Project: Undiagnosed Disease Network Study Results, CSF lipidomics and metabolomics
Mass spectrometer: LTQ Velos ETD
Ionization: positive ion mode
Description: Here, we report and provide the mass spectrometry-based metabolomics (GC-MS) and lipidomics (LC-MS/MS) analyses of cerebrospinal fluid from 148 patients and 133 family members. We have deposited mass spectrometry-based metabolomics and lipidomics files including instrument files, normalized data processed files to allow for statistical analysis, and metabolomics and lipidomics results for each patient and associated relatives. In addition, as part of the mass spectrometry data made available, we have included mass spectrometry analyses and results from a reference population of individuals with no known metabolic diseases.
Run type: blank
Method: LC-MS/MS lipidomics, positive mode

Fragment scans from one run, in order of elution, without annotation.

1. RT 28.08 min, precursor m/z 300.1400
74.973;0.174 / 112.124;0.309 / 170.091;0.662 / 200.131;0.809 /
239.286;0.487 / 239.998;0.372 / 245.110;1.000 / 258.002;0.217 /
282.144;0.504 / 283.285;0.874

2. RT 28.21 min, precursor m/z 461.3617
85.109;0.410 / 97.117;0.027 / 99.113;0.441 / 113.096;0.072 /
141.116;0.853 / 149.057;0.108 / 155.190;0.667 / 167.089;0.029 /
289.166;1.000 / 303.112;0.994 / 307.166;0.382 / 321.190;0.366 /
401.247;0.047 / 403.160;0.052 / 443.382;0.061 / 444.496;0.027

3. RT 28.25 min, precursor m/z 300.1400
128.078;0.262 / 171.073;0.153 / 186.186;0.134 / 189.218;0.343 /
191.174;0.107 / 210.111;0.231 / 227.861;0.228 / 238.158;0.426 /
240.140;1.000 / 241.153;0.683 / 282.193;0.100

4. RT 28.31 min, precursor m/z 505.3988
168.901;0.044 / 227.229;0.032 / 253.058;0.281 / 267.017;0.076 /
269.030;0.064 / 301.149;0.051 / 305.281;0.074 / 309.111;0.034 /
321.012;0.126 / 329.095;0.037 / 331.357;0.045 / 335.068;0.037 /
369.201;0.042 / 372.163;0.043 / 386.222;0.064 / 387.330;0.211 /
412.495;0.036 / 420.157;0.078 / 421.148;0.062 / 429.299;0.067 /
437.239;0.059 / 445.079;0.276 / 446.050;0.088 / 447.232;0.310 /
448.240;0.091 / 459.466;0.057 / 461.113;0.038 / 463.308;0.162 /
467.777;0.033 / 469.532;0.242 / 487.469;0.734 / 488.455;0.258 /
489.170;0.083 / 494.855;0.052 / 497.146;0.388 / 505.394;1.000

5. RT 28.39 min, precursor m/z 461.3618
85.121;0.358 / 99.099;0.468 / 141.102;0.839 / 149.035;0.123 /
155.094;0.548 / 167.074;0.040 / 289.049;1.000 / 303.268;0.746 /
307.159;0.430 / 321.248;0.321 / 343.034;0.025 / 401.220;0.090 /
403.223;0.048 / 419.195;0.025 / 425.288;0.033 / 443.276;0.123 /
444.298;0.033 / 461.362;0.125

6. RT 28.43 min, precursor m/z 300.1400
111.094;0.126 / 136.076;0.071 / 140.089;0.054 / 152.027;0.145 /
171.031;0.135 / 177.919;0.088 / 182.207;0.111 / 184.068;0.096 /
188.016;0.264 / 199.980;0.261 / 226.282;0.289 / 240.185;0.470 /
245.303;0.406 / 282.305;1.000 / 283.330;0.615

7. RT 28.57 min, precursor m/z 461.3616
83.074;0.078 / 85.102;0.418 / 99.049;0.477 / 113.125;0.071 /
141.038;0.758 / 148.970;0.117 / 155.122;0.510 / 167.046;0.021 /
289.055;1.000 / 303.089;0.861 / 307.140;0.375 / 321.175;0.285 /
401.152;0.071 / 403.180;0.078 / 443.298;0.080 / 444.274;0.036

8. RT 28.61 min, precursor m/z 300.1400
92.956;0.204 / 123.162;0.165 / 165.096;0.208 / 168.095;0.263 /
175.205;0.107 / 240.213;0.578 / 241.165;0.937 / 243.097;0.349 /
245.179;0.411 / 260.790;0.114 / 274.198;0.122 / 282.201;0.777 /
283.138;1.000

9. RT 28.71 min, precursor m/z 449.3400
101.036;0.031 / 141.085;0.884 / 149.109;0.039 / 167.179;0.025 /
168.157;0.023 / 214.230;0.036 / 243.253;0.053 / 289.169;0.445 /
290.209;1.000 / 291.213;0.974 / 304.005;0.026 / 307.234;0.101 /
308.307;0.315 / 309.318;0.345 / 330.172;0.030 / 332.944;0.041 /
334.117;0.028 / 337.284;0.061 / 349.177;0.042 / 351.425;0.036 /
359.092;0.024 / 361.386;0.044 / 364.131;0.037 / 375.269;0.022 /
389.366;0.091 / 390.255;0.026 / 391.211;0.100 / 391.983;0.028 /
403.423;0.044 / 408.182;0.023 / 414.004;0.046 / 419.993;0.029 /
431.483;0.219 / 433.457;0.030 / 439.421;0.023 / 440.683;0.062

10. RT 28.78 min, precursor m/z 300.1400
88.008;0.399 / 100.093;0.141 / 152.182;0.225 / 170.073;0.066 /
215.215;0.397 / 245.150;0.193 / 264.982;0.074 / 267.761;0.160 /
282.102;0.487 / 283.239;1.000

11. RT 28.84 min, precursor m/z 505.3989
193.065;0.096 / 211.168;0.106 / 253.027;0.103 / 263.172;0.102 /
265.296;0.092 / 266.842;0.123 / 269.062;0.151 / 297.141;0.129 /
339.067;0.182 / 342.341;0.120 / 350.679;0.127 / 355.331;0.146 /
366.117;0.164 / 385.416;0.154 / 387.139;0.372 / 389.250;0.155 /
393.163;0.161 / 394.380;0.076 / 399.127;0.091 / 406.249;0.087 /
418.276;0.112 / 420.103;0.215 / 421.062;0.114 / 445.255;0.246 /
446.073;0.291 / 447.077;0.501 / 447.980;0.223 / 463.315;0.150 /
468.655;0.125 / 469.387;0.349 / 478.405;0.120 / 483.254;0.142 /
487.403;1.000 / 488.345;0.872 / 489.223;0.288 / 497.377;0.196

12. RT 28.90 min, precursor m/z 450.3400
106.970;0.719 / 150.028;1.000 / 160.196;0.882 / 238.302;0.772 /
266.971;0.777 / 352.058;0.767 / 393.217;0.795

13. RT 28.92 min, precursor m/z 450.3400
85.103;0.340 / 141.116;0.441 / 142.045;0.595 / 143.144;0.227 /
150.131;0.120 / 209.046;0.163 / 282.350;0.113 / 290.927;0.922 /
292.227;0.616 / 302.267;0.100 / 309.223;0.275 / 310.232;0.399 /
317.396;0.135 / 329.102;0.120 / 333.939;0.084 / 334.924;0.381 /
352.707;0.129 / 362.236;0.089 / 364.819;0.225 / 373.444;0.103 /
377.410;0.118 / 382.012;0.137 / 383.018;0.166 / 387.991;0.092 /
390.209;0.359 / 391.245;1.000 / 392.198;0.610 / 393.118;0.451 /
397.229;0.115 / 413.190;0.095 / 414.037;0.093 / 415.086;0.405 /
432.316;0.977 / 433.225;0.858 / 434.048;0.302 / 442.015;0.258

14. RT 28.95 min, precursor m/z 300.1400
99.003;0.215 / 114.073;0.300 / 168.116;0.118 / 174.189;0.180 /
212.254;0.172 / 225.283;0.076 / 228.228;0.072 / 240.134;0.148 /
245.197;0.643 / 255.244;0.568 / 265.194;0.132 / 281.301;0.374 /
282.297;1.000 / 283.219;0.568

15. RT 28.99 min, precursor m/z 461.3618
83.094;0.067 / 85.099;0.407 / 97.131;0.027 / 99.095;0.453 /
113.154;0.058 / 141.121;0.775 / 148.995;0.140 / 155.171;0.604 /
167.090;0.037 / 289.123;1.000 / 301.303;0.046 / 303.096;0.871 /
307.257;0.365 / 321.247;0.298 / 343.286;0.030 / 401.261;0.059 /
403.241;0.073 / 423.105;0.027 / 443.446;0.066

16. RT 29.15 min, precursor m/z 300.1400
111.933;0.264 / 149.163;0.189 / 153.064;0.304 / 170.973;0.274 /
212.095;0.315 / 214.028;0.155 / 215.231;0.107 / 222.862;0.087 /
240.285;0.937 / 243.055;1.000 / 245.125;0.297 / 247.283;0.238 /
281.279;0.372 / 282.102;0.252 / 283.351;0.607

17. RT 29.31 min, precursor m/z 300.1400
98.029;0.176 / 140.037;0.411 / 153.175;0.290 / 200.135;0.142 /
207.255;0.281 / 239.985;0.845 / 245.021;0.991 / 264.128;0.283 /
265.278;0.208 / 282.253;0.816 / 283.234;1.000 / 284.090;0.186

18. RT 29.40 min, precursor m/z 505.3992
111.125;0.293 / 141.987;0.111 / 149.109;0.173 / 225.172;0.104 /
252.989;0.191 / 268.950;0.211 / 271.150;0.099 / 292.950;0.151 /
317.054;0.098 / 342.977;0.119 / 357.285;0.114 / 361.188;0.236 /
384.964;0.145 / 387.054;0.508 / 388.348;0.123 / 392.169;0.103 /
413.884;0.097 / 420.358;0.177 / 435.448;0.108 / 436.820;0.193 /
445.169;0.435 / 446.499;0.138 / 447.293;0.592 / 448.154;0.250 /
449.348;0.181 / 459.450;0.120 / 462.932;0.191 / 463.776;0.123 /
469.561;0.169 / 478.201;0.140 / 486.305;0.140 / 487.363;1.000 /
488.370;0.629 / 495.985;0.093 / 497.078;0.584 / 499.050;0.093

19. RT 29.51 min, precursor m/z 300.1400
56.928;0.086 / 109.119;0.059 / 215.082;0.382 / 239.743;0.144 /
241.214;0.349 / 241.838;0.557 / 244.280;0.114 / 245.148;0.980 /
256.131;0.212 / 282.263;0.898 / 283.211;1.000

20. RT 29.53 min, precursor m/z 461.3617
83.065;0.081 / 85.086;0.432 / 97.066;0.020 / 99.072;0.461 /
113.047;0.075 / 141.065;0.774 / 149.071;0.152 / 155.050;0.612 /
167.113;0.033 / 287.836;0.026 / 289.081;1.000 / 303.081;0.925 /
303.692;0.023 / 307.194;0.357 / 321.171;0.289 / 343.031;0.023 /
401.184;0.074 / 402.991;0.112 / 404.081;0.022 / 442.651;0.022 /
443.377;0.055

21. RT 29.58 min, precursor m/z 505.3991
147.021;0.070 / 161.865;0.062 / 221.025;0.078 / 253.036;0.126 /
268.227;0.062 / 271.106;0.063 / 273.748;0.077 / 297.092;0.092 /
301.201;0.088 / 309.210;0.066 / 319.343;0.155 / 329.406;0.142 /
337.207;0.075 / 339.324;0.067 / 363.289;0.088 / 365.201;0.103 /
387.253;0.202 / 388.164;0.105 / 389.179;0.173 / 390.141;0.229 /
411.316;0.087 / 417.302;0.182 / 423.284;0.122 / 424.097;0.067 /
427.429;0.072 / 432.347;0.085 / 445.176;0.453 / 446.046;0.274 /
447.177;0.839 / 448.205;0.148 / 462.532;0.133 / 463.192;0.105 /
468.382;0.189 / 487.352;0.685 / 488.283;0.303 / 497.006;1.000

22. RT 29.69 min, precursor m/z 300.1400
158.058;0.261 / 171.133;0.132 / 178.049;0.037 / 190.930;0.122 /
201.212;0.060 / 239.921;0.047 / 245.185;0.853 / 259.203;0.073 /
269.277;0.280 / 283.247;1.000

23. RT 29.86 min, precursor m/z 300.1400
108.091;0.104 / 174.100;0.165 / 188.969;0.333 / 218.901;0.309 /
224.115;0.142 / 242.946;0.087 / 245.030;1.000 / 254.258;0.125 /
258.091;0.194 / 282.949;0.447

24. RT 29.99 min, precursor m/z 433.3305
85.067;0.419 / 99.109;0.213 / 127.039;0.730 / 141.119;0.796 /
148.991;0.245 / 154.085;0.094 / 155.137;0.045 / 273.962;0.037 /
275.107;1.000 / 287.008;0.025 / 289.061;0.910 / 293.184;0.267 /
307.187;0.210 / 320.877;0.116 / 322.871;0.053 / 348.975;0.023 /
351.150;0.028 / 373.141;0.141 / 375.218;0.083 / 387.308;0.027 /
397.326;0.071 / 415.302;0.119 / 416.243;0.222

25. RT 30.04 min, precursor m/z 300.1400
120.124;0.105 / 144.145;0.164 / 149.821;0.201 / 199.120;0.348 /
240.037;0.298 / 245.169;0.630 / 256.096;0.200 / 257.928;0.610 /
271.828;0.173 / 282.117;1.000 / 283.209;0.539

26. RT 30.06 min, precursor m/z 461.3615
85.068;0.457 / 97.125;0.026 / 99.067;0.403 / 113.143;0.076 /
141.074;0.863 / 148.993;0.120 / 155.062;0.665 / 167.120;0.029 /
288.179;0.064 / 289.110;1.000 / 303.047;0.897 / 307.121;0.454 /
321.146;0.329 / 343.101;0.047 / 345.074;0.023 / 401.128;0.083 /
403.022;0.090 / 405.250;0.020 / 425.253;0.030 / 443.362;0.082 /
444.268;0.030 / 452.805;0.022

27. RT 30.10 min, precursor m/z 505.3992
253.165;0.119 / 267.141;0.149 / 269.100;0.210 / 271.101;0.083 /
283.164;0.090 / 297.314;0.088 / 335.091;0.098 / 339.161;0.131 /
361.227;0.110 / 371.180;0.089 / 385.973;0.135 / 387.112;0.181 /
388.026;0.119 / 389.207;0.128 / 411.158;0.084 / 419.944;0.240 /
420.987;0.150 / 442.475;0.087 / 445.504;0.487 / 446.509;0.218 /
447.235;0.309 / 447.930;0.081 / 461.437;0.203 / 462.377;0.199 /
463.271;0.267 / 469.221;0.229 / 478.583;0.225 / 483.197;0.097 /
486.327;0.108 / 487.498;0.868 / 488.392;0.563 / 489.103;0.094 /
494.437;0.103 / 496.314;0.162 / 497.145;1.000 / 500.201;0.142

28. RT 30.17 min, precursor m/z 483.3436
171.102;0.140 / 283.253;0.239 / 329.277;0.593 / 330.344;0.142 /
343.373;0.375 / 397.968;0.170 / 423.144;0.412 / 424.204;0.521 /
425.278;0.534 / 465.386;1.000 / 466.407;0.780 / 474.888;0.140

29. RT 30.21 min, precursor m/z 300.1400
106.089;0.234 / 185.928;0.158 / 199.871;0.126 / 241.114;0.077 /
245.233;1.000 / 259.099;0.155 / 282.323;0.304

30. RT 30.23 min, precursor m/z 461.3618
99.088;0.486 / 113.098;0.084 / 141.075;0.871 / 149.054;0.126 /
155.117;0.643 / 167.086;0.048 / 288.175;0.062 / 289.110;1.000 /
303.084;0.938 / 307.210;0.398 / 321.155;0.332 / 342.903;0.032 /
401.224;0.090 / 402.737;0.031 / 403.349;0.061 / 420.286;0.021 /
443.393;0.074 / 444.287;0.025 / 452.753;0.024

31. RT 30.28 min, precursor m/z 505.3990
195.192;0.152 / 253.024;0.315 / 261.184;0.163 / 270.856;0.194 /
333.087;0.092 / 362.245;0.119 / 366.123;0.113 / 371.397;0.099 /
375.292;0.108 / 377.353;0.261 / 379.109;0.177 / 386.660;0.138 /
387.376;0.183 / 388.928;0.194 / 389.963;0.209 / 392.791;0.125 /
417.249;0.119 / 419.732;0.198 / 443.266;0.153 / 445.110;0.411 /
446.121;0.260 / 447.085;1.000 / 447.916;0.296 / 459.254;0.181 /
460.703;0.264 / 461.313;0.168 / 462.473;0.141 / 469.031;0.215 /
470.436;0.082 / 475.104;0.259 / 487.385;0.619 / 488.221;0.699 /
497.016;0.989 / 497.706;0.185 / 499.182;0.177 / 499.946;0.135

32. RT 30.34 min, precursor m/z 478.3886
168.083;0.132 / 269.198;0.077 / 276.859;0.076 / 293.163;0.084 /
310.274;0.144 / 343.171;0.135 / 357.220;0.113 / 359.294;0.090 /
360.073;0.130 / 360.982;0.172 / 362.049;0.136 / 363.061;0.105 /
388.354;0.081 / 390.314;0.100 / 393.012;0.258 / 394.092;0.100 /
397.186;0.110 / 401.729;0.082 / 411.120;0.082 / 418.191;0.580 /
419.243;0.365 / 420.161;0.310 / 421.126;0.389 / 433.443;0.326 /
434.408;0.132 / 435.233;0.076 / 437.220;0.105 / 442.090;0.245 /
443.422;0.175 / 446.177;0.074 / 447.402;0.677 / 459.393;0.172 /
460.278;0.848 / 461.318;1.000 / 469.699;0.144 / 470.377;0.123

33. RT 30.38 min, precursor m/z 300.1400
166.183;0.119 / 168.179;0.260 / 178.175;0.692 / 219.174;0.765 /
239.092;0.071 / 240.120;0.819 / 241.018;0.453 / 245.311;1.000 /
256.096;0.536 / 259.981;0.518 / 264.127;0.483 / 281.966;0.248 /
283.345;0.990

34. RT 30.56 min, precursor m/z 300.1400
170.922;0.200 / 198.194;0.259 / 240.154;1.000 / 241.205;0.656 /
245.193;0.285 / 255.204;0.195 / 258.240;0.905 / 283.195;0.972

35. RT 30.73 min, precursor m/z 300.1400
153.178;0.128 / 168.181;0.200 / 171.095;0.089 / 202.131;0.049 /
213.123;0.095 / 224.263;0.090 / 225.192;0.156 / 237.119;0.094 /
240.046;0.431 / 244.233;0.068 / 245.159;0.633 / 252.119;0.075 /
282.167;1.000

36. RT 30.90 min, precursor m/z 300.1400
156.949;0.229 / 202.100;0.142 / 215.038;0.643 / 240.136;0.604 /
243.107;0.233 / 245.213;0.394 / 259.319;0.329 / 282.354;1.000

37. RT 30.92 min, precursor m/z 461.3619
83.071;0.081 / 99.080;0.424 / 113.075;0.085 / 141.103;0.813 /
149.007;0.135 / 155.096;0.606 / 167.049;0.030 / 289.093;1.000 /
301.078;0.033 / 301.984;0.023 / 303.140;0.873 / 307.123;0.411 /
321.138;0.328 / 343.104;0.030 / 376.201;0.021 / 401.207;0.043 /
403.129;0.070 / 404.163;0.021 / 425.297;0.022 / 443.369;0.087 /
452.867;0.024 / 461.358;0.108

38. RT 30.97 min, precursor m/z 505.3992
251.199;0.113 / 253.005;0.315 / 255.002;0.079 / 301.107;0.117 /
318.983;0.072 / 321.140;0.094 / 329.378;0.076 / 344.976;0.092 /
349.120;0.064 / 365.346;0.080 / 380.172;0.063 / 383.356;0.155 /
385.301;0.072 / 387.226;0.315 / 388.981;0.173 / 400.120;0.062 /
400.985;0.076 / 411.311;0.182 / 418.074;0.106 / 419.723;0.183 /
421.055;0.181 / 428.342;0.075 / 445.004;0.397 / 445.715;0.261 /
447.357;0.667 / 448.210;0.338 / 463.029;0.188 / 464.297;0.078 /
469.081;0.092 / 482.762;0.099 / 486.883;0.129 / 487.519;0.725 /
488.457;0.760 / 496.329;0.142 / 497.020;1.000 / 501.958;0.065

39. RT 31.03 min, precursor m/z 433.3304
85.098;0.441 / 99.098;0.179 / 127.121;0.785 / 141.160;0.833 /
148.997;0.208 / 155.131;0.062 / 211.069;0.025 / 273.961;0.052 /
275.154;1.000 / 289.065;0.851 / 293.135;0.297 / 301.267;0.020 /
302.197;0.026 / 307.183;0.246 / 315.157;0.023 / 317.065;0.029 /
320.908;0.114 / 322.952;0.065 / 351.167;0.030 / 359.217;0.031 /
373.214;0.061 / 375.170;0.066 / 392.208;0.021 / 397.123;0.090 /
415.291;0.136 / 416.269;0.097

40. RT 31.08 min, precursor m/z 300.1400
107.990;0.155 / 200.058;0.384 / 214.930;0.127 / 215.835;0.272 /
227.210;0.102 / 239.288;0.391 / 240.191;1.000 / 241.972;0.240 /
245.240;0.377 / 259.109;0.105 / 282.312;0.815 / 283.286;0.182
